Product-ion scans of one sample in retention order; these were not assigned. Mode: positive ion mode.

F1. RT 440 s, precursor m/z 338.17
ions <- data.frame(masses = c(131.0005, 143.0004, 155.0005, 157.0161, 165.0213, 167.0371, 169.0161, 170.9954, 171.0319, 174.9903, 176.9859, 185.0112, 187.0066, 189.0060, 191.0012, 199.0267, 203.0214, 225.0420),
  heights = c(197, 151, 166, 238, 182, 187, 233, 361, 170, 604, 191, 454, 164, 999, 341, 224, 219, 197))

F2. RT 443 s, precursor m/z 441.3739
ions <- data.frame(masses = c(64.0781, 81.0710, 93.0710, 95.0866, 107.0867, 109.1023, 121.1023, 123.1180, 133.1023, 135.1180, 137.1334, 147.1179, 149.1337, 161.1338, 175.1496, 177.1651, 189.1653, 201.1653),
  heights = c(290, 638, 289, 999, 608, 704, 822, 279, 444, 508, 383, 357, 390, 280, 282, 691, 362, 305))

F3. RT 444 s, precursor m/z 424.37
ions <- data.frame(masses = c(81.0710, 93.0710, 95.0866, 107.0866, 109.1023, 119.0866, 121.1023, 123.1179, 133.1022, 135.1179, 147.1179, 149.1336, 161.1337, 163.1493, 175.1494, 189.1651, 203.1809, 217.1966),
  heights = c(541, 273, 999, 595, 804, 344, 699, 334, 414, 528, 453, 420, 449, 311, 265, 487, 483, 281))

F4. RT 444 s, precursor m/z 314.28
ions <- data.frame(masses = c(55.0554, 57.0347, 57.0710, 58.0744, 67.0554, 69.0710, 71.0867, 72.0900, 81.0710, 83.0867, 85.1023, 86.1056, 89.0608, 95.0866, 97.1023, 103.0765, 109.1023, 123.1179),
  heights = c(96, 301, 999, 68, 146, 171, 747, 51, 227, 203, 427, 45, 61, 329, 97, 59, 155, 45))

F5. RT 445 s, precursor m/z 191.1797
ions <- data.frame(masses = c(55.0550, 69.0705, 81.0705, 83.0862, 93.0704, 95.0860, 97.1016, 107.0859, 109.1016, 117.9597, 118.9677, 121.1015, 123.1168, 135.1169, 149.1327, 151.9413, 168.9801, 191.1796),
  heights = c(57, 205, 100, 118, 161, 609, 79, 325, 270, 48, 66, 663, 56, 557, 106, 83, 87, 999))

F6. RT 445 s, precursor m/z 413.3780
ions <- data.frame(masses = c(57.0706, 69.0705, 81.0704, 83.0861, 95.0860, 97.1016, 105.0703, 107.0860, 109.1015, 121.1014, 123.1171, 133.1013, 135.1170, 147.1168, 159.1169, 161.1326, 173.1326, 395.3682),
  heights = c(392, 603, 744, 442, 896, 372, 528, 499, 620, 576, 400, 454, 447, 469, 999, 524, 440, 367))

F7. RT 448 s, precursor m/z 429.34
ions <- data.frame(masses = c(64.0810, 69.0705, 81.0704, 95.0860, 96.0892, 107.0859, 109.1015, 119.0858, 121.1015, 123.1170, 135.1169, 137.1325, 138.1356, 147.1169, 149.1323, 161.1325, 163.1485, 311.2942),
  heights = c(344, 279, 709, 999, 270, 430, 494, 242, 409, 299, 314, 519, 267, 210, 292, 297, 242, 281))

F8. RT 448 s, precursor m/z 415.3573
ions <- data.frame(masses = c(69.0705, 81.0704, 83.0860, 93.0702, 95.0859, 97.1016, 107.0858, 109.1014, 121.1014, 123.1170, 135.1169, 137.1322, 149.1325, 163.1482, 177.1638, 181.1226, 189.1636, 191.1795),
  heights = c(192, 654, 143, 180, 999, 232, 498, 623, 705, 334, 374, 131, 291, 263, 294, 133, 110, 202))

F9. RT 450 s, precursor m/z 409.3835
ions <- data.frame(masses = c(69.0705, 81.0705, 83.0861, 95.0860, 107.0859, 109.1015, 119.0858, 121.1015, 123.1170, 133.1014, 135.1169, 137.1326, 147.1170, 149.1327, 161.1326, 163.1482, 189.1639, 191.1796),
  heights = c(268, 585, 210, 999, 403, 748, 238, 494, 537, 276, 427, 392, 259, 427, 337, 306, 257, 417))

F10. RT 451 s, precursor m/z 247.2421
ions <- data.frame(masses = c(57.0706, 63.9536, 67.0549, 69.0705, 79.0548, 81.0705, 83.0861, 93.0704, 95.0860, 97.1016, 107.0859, 109.1016, 121.1015, 123.1172, 135.1170, 149.1326, 163.1483, 247.2421),
  heights = c(62, 78, 312, 124, 264, 404, 128, 434, 410, 65, 400, 192, 999, 65, 675, 264, 110, 259))

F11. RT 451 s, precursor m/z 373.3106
ions <- data.frame(masses = c(71.0498, 81.0704, 93.0703, 95.0859, 107.0858, 109.1015, 119.0857, 121.1014, 123.1174, 127.1120, 133.1012, 135.1171, 147.1170, 159.1168, 161.1326, 201.1638, 203.1796, 269.2266),
  heights = c(252, 279, 232, 394, 358, 356, 182, 340, 185, 383, 245, 379, 335, 175, 276, 181, 999, 359))

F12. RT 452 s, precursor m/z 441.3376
ions <- data.frame(masses = c(63.9374, 69.0705, 81.0704, 95.0861, 107.0860, 109.1016, 121.1014, 123.1171, 133.1014, 135.1169, 137.1326, 147.1168, 161.1328, 285.1849, 353.2836, 380.2709, 423.3259, 424.3298),
  heights = c(244, 196, 291, 450, 257, 315, 203, 188, 238, 226, 205, 172, 169, 430, 269, 183, 999, 195))

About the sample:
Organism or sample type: Euphorbiaceae
Mass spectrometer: Q-Exactive Plus
Study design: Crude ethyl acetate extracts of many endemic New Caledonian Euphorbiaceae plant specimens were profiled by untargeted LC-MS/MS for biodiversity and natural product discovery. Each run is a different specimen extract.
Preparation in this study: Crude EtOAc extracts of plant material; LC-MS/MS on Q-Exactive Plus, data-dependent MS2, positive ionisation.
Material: plant crude extract
Method: Q-Exactive Plus, ddMS2, positive mode
Extract: ethyl acetate
Setting: New Caledonia
Title: New Caledonian Euphorbiaceae part2
